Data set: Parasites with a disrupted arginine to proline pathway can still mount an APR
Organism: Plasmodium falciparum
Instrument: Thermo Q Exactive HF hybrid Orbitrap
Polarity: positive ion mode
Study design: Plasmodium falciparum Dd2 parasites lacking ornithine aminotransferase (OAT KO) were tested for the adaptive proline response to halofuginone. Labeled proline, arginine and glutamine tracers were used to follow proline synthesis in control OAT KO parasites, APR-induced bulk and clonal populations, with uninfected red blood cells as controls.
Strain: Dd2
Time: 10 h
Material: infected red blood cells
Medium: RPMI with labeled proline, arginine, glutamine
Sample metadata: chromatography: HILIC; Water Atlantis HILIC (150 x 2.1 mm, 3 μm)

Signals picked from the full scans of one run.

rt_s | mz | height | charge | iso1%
126 | 280.263 | 5.8e5 | - | -
126 | 375.154 | 5.7e5 | 1 | 22
126 | 296.258 | 5.7e5 | - | -
126 | 329.149 | 5.3e5 | - | -
126 | 89.060 | 4.0e5 | - | -
126 | 111.080 | 3.7e5 | - | -
126 | 396.331 | 3.5e5 | - | -
127 | 244.190 | 3.1e6 | 1 | 12
127 | 301.117 | 3.0e6 | 1 | 18
127 | 328.320 | 2.7e6 | 1 | 24
127 | 225.196 | 2.0e6 | 1 | 15
127 | 181.026 | 1.7e6 | - | -
127 | 333.143 | 1.5e6 | 1 | 21
127 | 212.164 | 8.8e5 | - | -
127 | 242.211 | 8.7e5 | 1 | 20
127 | 211.169 | 8.0e5 | 1 | 14
127 | 193.159 | 7.6e5 | - | -
127 | 200.164 | 6.8e5 | - | -
127 | 577.518 | 6.6e5 | 1 | 41
127 | 345.143 | 5.7e5 | - | -
127 | 316.284 | 5.4e5 | - | -
127 | 377.170 | 5.3e5 | - | -
127 | 575.502 | 5.0e5 | 1 | 47
127 | 258.206 | 4.8e5 | - | -
127 | 377.044 | 4.2e5 | - | -
127 | 212.091 | 4.0e5 | - | -
127 | 324.289 | 3.8e5 | - | -
127 | 230.175 | 3.7e5 | - | -
127 | 267.158 | 3.7e5 | - | -
127 | 171.149 | 1.7e6 | 1 | 9
127 | 603.534 | 1.6e6 | 1 | 41
127 | 207.159 | 1.4e6 | - | -
127 | 601.518 | 1.3e6 | 1 | 36
127 | 313.273 | 8.9e5 | 1 | 21
127 | 211.133 | 6.3e5 | - | -
127 | 217.107 | 5.2e5 | - | -
127 | 175.148 | 5.0e5 | - | -
127 | 599.502 | 4.8e5 | 1 | 48
127 | 285.046 | 4.5e5 | - | -
127 | 391.149 | 3.6e5 | - | -
127 | 188.957 | 1.4e6 | - | -
127 | 190.957 | 1.3e6 | - | -
128 | 147.931 | 1.6e6 | - | -
128 | 149.931 | 1.5e6 | - | -
128 | 119.086 | 1.0e6 | - | -
128 | 339.288 | 6.8e5 | 1 | 25
129 | 118.065 | 1.0e6 | - | -
129 | 158.027 | 2.1e6 | - | -
129 | 216.085 | 1.0e6 | 1 | 13
129 | 728.168 | 9.6e5 | 1 | 45
129 | 141.000 | 7.9e5 | - | -
130 | 179.040 | 4.3e5 | - | -
130 | 682.126 | 4.2e5 | 1 | 40
131 | 250.987 | 2.3e6 | - | -
132 | 338.049 | 1.3e6 | - | -
132 | 340.046 | 1.1e6 | - | -
132 | 446.053 | 8.3e5 | - | -
132 | 713.065 | 7.4e5 | - | -
132 | 444.056 | 7.3e5 | - | -
132 | 336.052 | 7.2e5 | - | -
132 | 711.068 | 6.5e5 | 1 | 10
132 | 715.062 | 5.3e5 | - | -
132 | 177.043 | 5.0e5 | - | -
132 | 499.056 | 4.9e5 | - | -
132 | 448.050 | 4.9e5 | - | -
132 | 342.043 | 4.2e5 | - | -
132 | 497.059 | 3.9e5 | - | -
132 | 501.053 | 3.5e5 | - | -
132 | 717.059 | 3.5e5 | - | -
134 | 265.003 | 1.8e6 | - | -
134 | 125.090 | 1.1e6 | - | -
135 | 100.076 | 2.8e6 | - | -
137 | 125.090 | 1.3e6 | - | -
137 | 250.987 | 2.8e6 | 1 | 2
138 | 100.075 | 3.0e6 | - | -
142 | 196.169 | 3.0e6 | - | -
142 | 265.003 | 1.7e6 | - | -
142 | 119.086 | 3.9e5 | - | -
143 | 701.617 | 4.8e5 | 1 | 46
143 | 460.268 | 4.3e5 | - | -
143 | 100.076 | 2.6e6 | - | -
146 | 196.169 | 3.3e6 | - | -
146 | 250.987 | 2.1e6 | - | -
146 | 195.088 | 1.1e6 | - | -
147 | 196.169 | 3.4e6 | 1 | 13
147 | 100.075 | 3.3e6 | - | -
147 | 186.221 | 1.9e6 | - | -
147 | 125.090 | 1.7e6 | 1 | 3
148 | 74.096 | 5.3e5 | - | -
149 | 163.133 | 6.3e5 | - | -
150 | 195.087 | 1.6e6 | 1 | 9
150 | 158.027 | 9.7e5 | - | -
150 | 102.128 | 1.7e6 | - | -
151 | 199.180 | 1.2e6 | 1 | 11
151 | 172.169 | 6.2e5 | 1 | 11
151 | 352.305 | 5.2e5 | 1 | 18
151 | 100.075 | 3.2e6 | - | -
151 | 301.117 | 1.2e6 | 1 | 19
151 | 315.133 | 1.2e6 | 1 | 17
151 | 681.648 | 1.2e6 | 1 | 49
151 | 328.320 | 1.0e6 | 1 | 24
151 | 225.196 | 9.1e5 | 1 | 13
151 | 211.169 | 8.3e5 | 1 | 11
151 | 193.159 | 8.1e5 | 1 | 15
151 | 333.143 | 7.4e5 | 1 | 18
151 | 326.304 | 6.9e5 | 1 | 19
151 | 338.289 | 6.6e5 | 1 | 21
151 | 153.077 | 5.8e5 | - | -
151 | 201.232 | 5.7e5 | 1 | 14
151 | 321.263 | 5.2e5 | 1 | 16
151 | 175.148 | 4.5e5 | 1 | 15
151 | 197.173 | 4.5e5 | - | -
151 | 214.180 | 3.0e6 | 1 | 12
151 | 300.289 | 1.9e6 | 1 | 19
151 | 95.085 | 4.0e5 | - | -
152 | 226.180 | 2.9e6 | 1 | 13
152 | 244.190 | 2.1e6 | 1 | 15
152 | 199.188 | 1.3e6 | 1 | 5
152 | 212.164 | 5.6e5 | - | -
152 | 151.096 | 3.6e5 | - | -
152 | 200.164 | 9.5e5 | 1 | 15
152 | 224.185 | 5.6e5 | 1 | 13
153 | 158.027 | 8.9e5 | - | -
153 | 212.164 | 6.1e5 | 1 | 11
153 | 279.092 | 7.5e5 | 1 | 17
153 | 195.087 | 1.1e6 | - | -
153 | 171.149 | 6.7e5 | - | -
154 | 228.195 | 2.2e6 | - | -
155 | 250.987 | 1.6e6 | - | -
155 | 197.173 | 4.3e5 | - | -
155 | 186.221 | 2.9e6 | - | -
156 | 250.987 | 1.7e6 | 1 | 3
156 | 100.075 | 3.0e6 | - | -
156 | 172.133 | 1.7e6 | - | -
156 | 155.106 | 4.7e5 | - | -
156 | 197.173 | 4.6e5 | - | -
156 | 102.091 | 4.5e5 | - | -
156 | 109.101 | 3.8e5 | - | -
156 | 630.190 | 5.1e5 | 1 | 41
157 | 250.987 | 1.8e6 | - | -
157 | 361.138 | 7.2e5 | 1 | 19
157 | 196.169 | 3.4e6 | - | -
157 | 100.075 | 3.1e6 | - | -
157 | 195.087 | 1.1e6 | - | -
157 | 102.091 | 5.3e5 | 1 | 5
158 | 158.027 | 1.1e6 | - | -
159 | 186.221 | 2.9e6 | - | -
159 | 74.096 | 6.5e5 | - | -
159 | 172.133 | 2.4e6 | 1 | 11
159 | 155.106 | 7.2e5 | - | -
159 | 109.101 | 5.2e5 | - | -
159 | 118.065 | 5.2e5 | - | -
160 | 102.128 | 1.3e6 | - | -
160 | 195.087 | 1.0e6 | - | -
161 | 158.027 | 1.1e6 | - | -
161 | 196.169 | 3.1e6 | - | -
161 | 674.133 | 6.3e5 | - | -
161 | 666.131 | 4.1e5 | - | -
161 | 172.133 | 1.2e6 | - | -
162 | 158.027 | 1.1e6 | - | -
163 | 632.170 | 4.5e5 | 1 | 50
163 | 102.128 | 1.3e6 | - | -
163 | 697.209 | 1.2e6 | 1 | 44
163 | 667.183 | 1.2e6 | - | -
163 | 158.027 | 1.1e6 | - | -
163 | 74.352 | 5.6e5 | - | -
163 | 74.352 | 3.5e5 | - | -
163 | 100.075 | 3.1e6 | - | -
163 | 141.000 | 4.7e5 | - | -
164 | 118.065 | 4.4e5 | - | -
164 | 216.195 | 3.6e5 | - | -
164 | 614.179 | 1.6e6 | 1 | 41
164 | 102.127 | 1.2e6 | - | -
164 | 74.096 | 6.5e5 | - | -
164 | 673.182 | 4.7e5 | - | -
165 | 651.144 | 1.2e6 | - | -
165 | 158.027 | 1.1e6 | - | -
165 | 100.075 | 2.9e6 | - | -
165 | 102.127 | 1.0e6 | - | -
166 | 171.149 | 7.1e5 | - | -
167 | 196.169 | 3.3e6 | - | -
167 | 100.075 | 3.1e6 | - | -
167 | 195.087 | 9.9e5 | - | -
167 | 668.187 | 4.7e5 | - | -
167 | 667.139 | 4.6e5 | - | -
168 | 158.027 | 1.3e6 | - | -
168 | 118.065 | 5.0e5 | - | -
168 | 195.087 | 1.1e6 | - | -
168 | 102.127 | 1.0e6 | - | -
168 | 171.149 | 6.1e5 | - | -
168 | 170.117 | 3.5e5 | 1 | 11
169 | 251.185 | 7.9e5 | - | -
169 | 199.188 | 6.6e5 | - | -
169 | 100.075 | 3.1e6 | - | -
170 | 158.027 | 1.0e6 | - | -
170 | 141.000 | 4.1e5 | - | -
171 | 172.133 | 5.1e5 | - | -
171 | 179.127 | 1.4e6 | - | -
172 | 250.987 | 1.3e6 | - | -
172 | 102.128 | 1.0e6 | - | -
172 | 193.143 | 4.8e5 | 1 | 15
172 | 196.169 | 3.1e6 | 1 | 14
172 | 118.065 | 5.0e5 | - | -
172 | 172.133 | 4.9e5 | - | -
172 | 100.075 | 3.2e6 | - | -
174 | 193.143 | 4.6e5 | - | -
174 | 141.000 | 4.9e5 | - | -
174 | 158.027 | 1.2e6 | - | -
175 | 102.128 | 9.6e5 | - | -
175 | 194.154 | 3.6e5 | - | -
176 | 100.075 | 3.0e6 | - | -
176 | 250.987 | 2.0e6 | - | -
176 | 267.097 | 1.6e6 | - | -
176 | 102.128 | 9.7e5 | - | -
176 | 74.096 | 5.5e5 | - | -
176 | 171.149 | 4.0e5 | - | -
176 | 195.087 | 1.0e6 | - | -
176 | 309.226 | 3.9e5 | - | -
176 | 163.133 | 3.5e5 | - | -
176 | 158.027 | 1.2e6 | - | -
177 | 338.049 | 5.8e5 | - | -
177 | 250.987 | 2.2e6 | - | -
177 | 120.044 | 8.3e5 | - | -
177 | 100.075 | 3.4e6 | - | -
178 | 100.075 | 3.1e6 | - | -
178 | 267.097 | 1.9e6 | - | -
179 | 158.027 | 1.3e6 | - | -
179 | 141.000 | 4.7e5 | - | -
180 | 100.075 | 3.0e6 | - | -
180 | 120.044 | 9.6e5 | - | -
180 | 196.169 | 3.3e6 | 1 | 14
180 | 250.987 | 2.3e6 | - | -
180 | 356.066 | 1.3e6 | - | -
180 | 195.087 | 1.1e6 | - | -
180 | 142.122 | 4.0e5 | - | -
181 | 250.987 | 2.7e6 | - | -
181 | 74.060 | 6.3e5 | - | -
182 | 100.075 | 2.7e6 | - | -
182 | 165.112 | 1.3e6 | - | -
182 | 141.000 | 4.4e5 | - | -
183 | 250.987 | 2.6e6 | - | -
183 | 74.060 | 6.0e5 | - | -
183 | 118.065 | 5.2e5 | - | -
184 | 165.112 | 1.4e6 | 1 | 9
184 | 100.075 | 3.0e6 | - | -
184 | 102.128 | 9.4e5 | - | -
184 | 265.003 | 8.5e5 | 1 | 4
184 | 630.190 | 6.6e5 | 1 | 39
184 | 118.065 | 5.1e5 | - | -
184 | 683.193 | 4.2e5 | 1 | 45
184 | 446.053 | 3.8e5 | - | -
185 | 127.050 | 4.6e5 | 1 | 9
185 | 340.046 | 4.4e5 | - | -
185 | 141.000 | 4.0e5 | - | -
185 | 250.987 | 2.6e6 | - | -
185 | 267.097 | 3.1e6 | 1 | 13
185 | 120.044 | 1.4e6 | 1 | 8
185 | 195.087 | 1.1e6 | - | -
185 | 192.051 | 8.7e5 | - | -
185 | 153.077 | 4.3e5 | - | -
185 | 113.034 | 3.7e5 | - | -
186 | 165.112 | 1.5e6 | - | -
186 | 120.044 | 1.3e6 | - | -
186 | 347.123 | 4.3e5 | - | -
186 | 192.051 | 9.3e5 | 1 | 7
186 | 113.034 | 4.7e5 | - | -
188 | 196.169 | 3.2e6 | - | -
188 | 165.112 | 1.4e6 | - | -
189 | 125.090 | 1.5e6 | - | -
189 | 102.128 | 7.5e5 | - | -
189 | 674.133 | 5.5e5 | 1 | 43
189 | 697.209 | 1.1e6 | 1 | 38
189 | 74.463 | 3.7e5 | - | -
190 | 74.352 | 1.0e6 | - | -
191 | 165.112 | 1.1e6 | - | -
191 | 195.087 | 6.7e5 | - | -
191 | 158.027 | 1.0e6 | - | -
192 | 186.221 | 3.1e6 | - | -
192 | 100.075 | 2.6e6 | - | -
192 | 74.463 | 4.6e5 | - | -
194 | 125.090 | 1.2e6 | - | -
194 | 118.065 | 4.7e5 | - | -
194 | 141.000 | 4.9e5 | - | -
196 | 619.184 | 7.6e5 | 1 | 15
196 | 154.042 | 5.8e5 | - | -
196 | 616.145 | 5.3e5 | 1 | 36
197 | 158.027 | 1.3e6 | - | -
197 | 198.185 | 3.6e6 | - | -
197 | 125.090 | 9.8e5 | - | -
198 | 125.090 | 1.1e6 | 1 | 4
199 | 158.027 | 1.2e6 | - | -
200 | 667.183 | 3.1e6 | 1 | 37
200 | 657.202 | 5.4e5 | 1 | 45
200 | 74.463 | 5.1e5 | - | -
200 | 74.574 | 4.0e5 | - | -
200 | 154.044 | 3.9e5 | - | -
200 | 167.293 | 3.8e5 | 2 | 24
200 | 186.221 | 3.2e6 | - | -
200 | 74.352 | 1.3e6 | - | -
200 | 653.141 | 1.2e6 | - | -
200 | 650.156 | 6.3e5 | 1 | 39
200 | 668.145 | 6.2e5 | 1 | 55
200 | 102.127 | 4.5e5 | - | -
201 | 118.065 | 5.0e5 | - | -
202 | 102.127 | 4.7e5 | - | -
202 | 100.075 | 2.8e6 | - | -
202 | 74.463 | 4.3e5 | - | -
203 | 158.027 | 1.2e6 | - | -
204 | 100.075 | 2.7e6 | - | -
204 | 195.087 | 6.6e5 | - | -
205 | 158.027 | 1.3e6 | - | -
205 | 125.090 | 1.2e6 | - | -
207 | 125.090 | 1.3e6 | - | -
207 | 74.352 | 1.1e6 | - | -
208 | 158.027 | 1.2e6 | - | -
208 | 100.075 | 2.8e6 | - | -
208 | 118.065 | 5.0e5 | - | -
208 | 141.000 | 4.5e5 | - | -
208 | 74.352 | 7.2e5 | - | -
209 | 666.131 | 6.7e5 | - | -
210 | 125.090 | 1.2e6 | - | -
210 | 187.225 | 7.3e5 | - | -
211 | 667.139 | 9.5e5 | - | -
212 | 197.173 | 5.0e5 | - | -
212 | 158.027 | 1.2e6 | - | -
212 | 100.075 | 3.0e6 | 1 | 6
213 | 102.127 | 6.2e5 | - | -
213 | 674.132 | 6.6e5 | - | -
215 | 118.065 | 5.6e5 | - | -
215 | 74.096 | 4.3e5 | - | -
215 | 187.225 | 7.9e5 | - | -
215 | 102.127 | 7.0e5 | - | -
216 | 100.075 | 2.8e6 | - | -
216 | 195.087 | 9.2e5 | - | -
217 | 216.085 | 7.1e5 | - | -
217 | 141.000 | 5.1e5 | - | -
218 | 195.087 | 8.9e5 | - | -
220 | 227.175 | 5.5e5 | - | -
220 | 74.096 | 4.1e5 | - | -
220 | 118.065 | 5.8e5 | - | -
220 | 100.075 | 2.8e6 | - | -
221 | 196.169 | 3.1e6 | - | -
222 | 195.087 | 9.3e5 | - | -
222 | 74.096 | 3.8e5 | - | -
223 | 158.027 | 1.0e6 | - | -
223 | 118.065 | 5.5e5 | - | -
226 | 102.127 | 6.3e5 | - | -
226 | 153.077 | 3.5e5 | - | -
226 | 115.095 | 3.5e6 | - | -
226 | 118.065 | 5.8e5 | - | -
226 | 187.225 | 8.2e5 | - | -
227 | 100.075 | 2.9e6 | - | -
228 | 250.987 | 1.2e6 | 1 | 4
228 | 141.000 | 5.0e5 | - | -
228 | 163.133 | 3.6e5 | - | -
228 | 100.075 | 3.1e6 | - | -
229 | 118.065 | 5.4e5 | - | -
229 | 250.987 | 1.3e6 | - | -
229 | 673.694 | 5.4e5 | 2 | 78
230 | 115.095 | 1.3e6 | - | -
230 | 195.087 | 9.1e5 | - | -
230 | 102.128 | 6.1e5 | - | -
231 | 250.987 | 1.3e6 | - | -
231 | 125.090 | 1.4e6 | - | -
231 | 195.087 | 8.6e5 | - | -
232 | 158.027 | 1.2e6 | - | -
232 | 123.055 | 3.4e6 | - | -
232 | 141.000 | 4.3e5 | - | -
233 | 250.987 | 1.4e6 | - | -
235 | 158.027 | 1.2e6 | - | -
235 | 187.225 | 1.2e6 | - | -
235 | 195.087 | 8.9e5 | - | -
235 | 668.146 | 6.4e5 | 1 | 35
235 | 74.096 | 3.7e5 | - | -
235 | 250.987 | 1.4e6 | - | -
236 | 100.075 | 3.0e6 | - | -
236 | 118.065 | 5.2e5 | - | -
236 | 197.173 | 3.9e5 | - | -
237 | 100.075 | 2.9e6 | - | -
237 | 632.170 | 1.3e6 | 1 | 40
237 | 125.090 | 1.2e6 | - | -
237 | 685.172 | 9.5e5 | 1 | 38
237 | 151.096 | 5.2e5 | - | -
237 | 100.075 | 3.0e6 | - | -
237 | 196.169 | 3.0e6 | - | -
237 | 195.087 | 8.3e5 | - | -
238 | 124.059 | 4.5e5 | - | -
238 | 100.075 | 3.0e6 | - | -
239 | 158.027 | 1.3e6 | - | -
239 | 141.000 | 4.4e5 | - | -
239 | 187.225 | 1.2e6 | - | -
239 | 118.065 | 5.3e5 | - | -
240 | 100.075 | 2.9e6 | - | -
240 | 692.227 | 1.4e6 | 1 | 42
240 | 151.096 | 9.7e5 | - | -
240 | 745.231 | 8.5e5 | 1 | 43
240 | 163.133 | 3.5e5 | - | -
241 | 141.000 | 4.6e5 | - | -
242 | 141.000 | 4.8e5 | - | -
242 | 194.067 | 4.6e5 | - | -
